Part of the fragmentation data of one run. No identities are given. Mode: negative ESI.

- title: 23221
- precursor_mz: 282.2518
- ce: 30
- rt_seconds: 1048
68.123; 71 / 81.556; 78 / 282.252; 1000
END

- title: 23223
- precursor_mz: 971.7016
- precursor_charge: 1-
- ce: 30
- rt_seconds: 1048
141.017; 1000 / 168.043; 107 / 744.600; 47 / 815.665; 457
816.665; 72
END

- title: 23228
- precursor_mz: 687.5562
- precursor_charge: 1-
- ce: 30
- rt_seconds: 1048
121.780; 880 / 344.604; 1000 / 608.571; 909
END

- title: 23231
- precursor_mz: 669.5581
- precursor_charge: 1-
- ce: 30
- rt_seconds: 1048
72.323; 935 / 114.442; 981 / 170.298; 908 / 202.929; 1000
554.790; 998 / 653.785; 867
END

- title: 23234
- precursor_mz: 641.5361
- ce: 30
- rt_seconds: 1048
84.327; 838 / 92.579; 855 / 94.997; 1000 / 97.189; 783
106.786; 696 / 113.675; 755 / 167.581; 908 / 228.724; 782
367.028; 955 / 525.445; 764
END

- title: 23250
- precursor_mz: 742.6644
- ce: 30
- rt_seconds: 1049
267.234; 36 / 281.249; 85 / 295.264; 1000 / 296.268; 85
446.306; 32 / 464.315; 88
END

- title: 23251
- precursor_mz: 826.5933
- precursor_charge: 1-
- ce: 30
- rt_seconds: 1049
142.988; 36 / 251.040; 43 / 281.248; 1000 / 282.251; 54
295.263; 321 / 296.270; 63 / 480.346; 86 / 744.590; 475
745.591; 93
END

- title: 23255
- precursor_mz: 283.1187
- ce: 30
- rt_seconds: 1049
83.050; 1000
END

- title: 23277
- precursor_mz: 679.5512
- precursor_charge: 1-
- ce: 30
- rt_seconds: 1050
79.029; 896 / 228.806; 845 / 322.332; 852 / 592.262; 1000
END

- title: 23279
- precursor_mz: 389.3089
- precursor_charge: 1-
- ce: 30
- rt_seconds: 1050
59.014; 1000 / 369.288; 40
END

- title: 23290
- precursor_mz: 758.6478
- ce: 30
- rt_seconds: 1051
96.060; 102 / 100.934; 136 / 121.030; 114 / 127.089; 87
140.012; 1000 / 188.873; 113 / 267.232; 109 / 281.250; 192
283.264; 187 / 295.264; 473 / 298.156; 108 / 636.599; 106
673.177; 124 / 702.466; 225
END

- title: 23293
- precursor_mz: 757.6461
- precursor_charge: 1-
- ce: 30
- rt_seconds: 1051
101.022; 47 / 140.012; 1000 / 197.829; 53 / 237.147; 49
295.263; 258 / 296.269; 117 / 307.266; 56 / 455.672; 54
486.720; 48
END

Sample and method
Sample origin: Caenorhabditis elegans
MS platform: Thermo Orbitrap ID-X Tribrid
Method: negative mode lipidomics, C18
Time: day 1 adult
Genotype: wild type
Material: whole worms (day 1 adults)
Medium: NGM plates with OP50, 51 mM NaCl
Sample: sample source: C.Elegans tissue
Dataset: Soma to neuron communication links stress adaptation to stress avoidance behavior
